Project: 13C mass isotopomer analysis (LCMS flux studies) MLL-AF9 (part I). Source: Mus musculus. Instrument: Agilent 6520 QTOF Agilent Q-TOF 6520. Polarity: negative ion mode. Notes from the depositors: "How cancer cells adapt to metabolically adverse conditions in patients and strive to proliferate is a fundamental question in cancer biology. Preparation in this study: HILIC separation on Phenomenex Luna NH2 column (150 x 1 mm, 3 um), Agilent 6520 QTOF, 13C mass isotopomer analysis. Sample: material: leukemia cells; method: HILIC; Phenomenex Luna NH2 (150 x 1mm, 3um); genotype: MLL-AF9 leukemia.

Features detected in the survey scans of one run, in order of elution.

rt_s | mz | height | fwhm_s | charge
542 | 697.173 | 1.6e3 | 73 | -
542 | 829.285 | 1.5e3 | 218 | -
542 | 197.807 | 1.4e3 | 76 | -
543 | 391.285 | 1.8e3 | 81 | -
544 | 839.534 | 2.8e3 | 78 | -
544 | 659.542 | 2.4e3 | 13 | -
544 | 520.265 | 2.2e3 | 18 | -
544 | 821.631 | 1.8e3 | 19 | -
545 | 806.564 | 3.4e3 | 135 | -
545 | 889.582 | 2.5e3 | 87 | -
545 | 289.058 | 1.8e3 | 34 | -
546 | 982.993 | 3.0e3 | 6 | -
546 | 727.994 | 3.0e3 | 5 | -
546 | 966.997 | 2.7e3 | 5 | -
546 | 368.245 | 1.4e3 | 40 | -
546 | 293.173 | 1.4e3 | 9 | -
547 | 571.496 | 2.0e3 | 83 | -
547 | 675.480 | 1.9e3 | 13 | -
548 | 129.088 | 2.1e3 | 30 | -
549 | 699.491 | 1.3e3 | 26 | -
549 | 193.052 | 1.3e3 | 22 | -
549 | 841.540 | 1.2e3 | 8 | -
550 | 865.560 | 1.4e3 | 37 | -
551 | 130.043 | 3.2e3 | 45 | -
551 | 893.494 | 1.5e3 | 64 | -
551 | 172.092 | 1.4e3 | 22 | -
551 | 517.148 | 1.3e3 | 106 | -
551 | 523.109 | 1.2e3 | 96 | -
552 | 414.198 | 1.4e3 | 53 | -
553 | 838.532 | 5.3e3 | 90 | -
553 | 768.530 | 1.7e3 | 34 | -
553 | 711.319 | 1.6e3 | 57 | -
554 | 345.093 | 2.6e3 | 17 | -
554 | 599.231 | 1.6e3 | 61 | -
554 | 793.545 | 1.3e3 | 48 | -
555 | 230.115 | 1.3e3 | 22 | -
557 | 659.536 | 2.2e3 | 87 | -
557 | 782.527 | 2.1e3 | 16 | 1
558 | 322.077 | 2.6e3 | 39 | -
558 | 762.541 | 1.9e3 | 19 | -
559 | 821.561 | 2.3e3 | 12 | -
559 | 189.083 | 1.4e3 | 19 | -
560 | 846.642 | 2.3e3 | 88 | -
560 | 445.127 | 1.8e3 | 10 | -
562 | 503.096 | 2.1e3 | 131 | 1
562 | 443.229 | 1.9e3 | 20 | -
563 | 217.079 | 2.6e3 | 5 | -
563 | 849.643 | 2.4e3 | 93 | 1
563 | 326.035 | 2.1e3 | 114 | -
563 | 796.521 | 1.6e3 | 12 | -
563 | 289.059 | 1.5e3 | 14 | -
563 | 844.583 | 1.3e3 | 26 | -
564 | 637.207 | 4.6e3 | 283 | -
564 | 300.039 | 1.5e3 | 46 | -
564 | 841.544 | 1.4e3 | 50 | -
564 | 393.274 | 1.4e3 | 10 | -
565 | 219.100 | 3.2e3 | 7 | -
565 | 180.056 | 2.8e3 | 41 | -
565 | 713.186 | 1.6e3 | 150 | -
566 | 285.096 | 3.0e3 | 43 | -
566 | 134.059 | 2.9e3 | 34 | -
566 | 445.131 | 2.1e3 | 123 | -
566 | 871.572 | 1.7e3 | 52 | -
567 | 191.001 | 2.5e3 | 20 | -
568 | 219.096 | 3.9e3 | 6 | -
568 | 70.029 | 3.4e3 | 26 | -
568 | 868.571 | 1.4e3 | 46 | -
569 | 189.003 | 6.1e3 | 25 | -
569 | 327.032 | 3.5e3 | 229 | -
569 | 638.209 | 2.1e3 | 187 | -
569 | 509.224 | 1.8e3 | 53 | -
569 | 124.006 | 1.6e3 | 20 | -
569 | 115.026 | 1.4e3 | 21 | -
569 | 773.154 | 1.3e3 | 151 | -
570 | 520.110 | 5.8e3 | 164 | -
570 | 164.037 | 1.9e3 | 19 | -
571 | 399.051 | 3.1e3 | 103 | -
571 | 401.047 | 1.6e3 | 106 | -
574 | 164.039 | 1.8e3 | 18 | -
574 | 874.373 | 1.5e3 | 67 | -
574 | 179.053 | 1.3e3 | 29 | -
575 | 95.024 | 3.5e3 | 24 | -
575 | 725.445 | 1.5e3 | 80 | -
576 | 765.538 | 4.0e3 | 145 | -
576 | 133.050 | 2.7e3 | 29 | -
576 | 695.174 | 2.4e3 | 121 | -
576 | 818.564 | 1.7e3 | 7 | -
577 | 522.109 | 3.0e3 | 158 | -
577 | 443.232 | 1.8e3 | 9 | -
577 | 580.079 | 1.5e3 | 70 | -
578 | 344.145 | 2.4e3 | 59 | -
580 | 747.516 | 4.3e3 | 180 | -
580 | 868.407 | 3.1e3 | 66 | -
581 | 445.220 | 1.4e3 | 23 | -
582 | 501.098 | 3.7e3 | 151 | 1
583 | 821.601 | 2.0e3 | 25 | -
585 | 205.071 | 1.2e3 | 14 | -
586 | 465.149 | 2.8e3 | 17 | -
586 | 581.074 | 1.9e3 | 118 | 1
586 | 330.078 | 1.5e3 | 18 | -
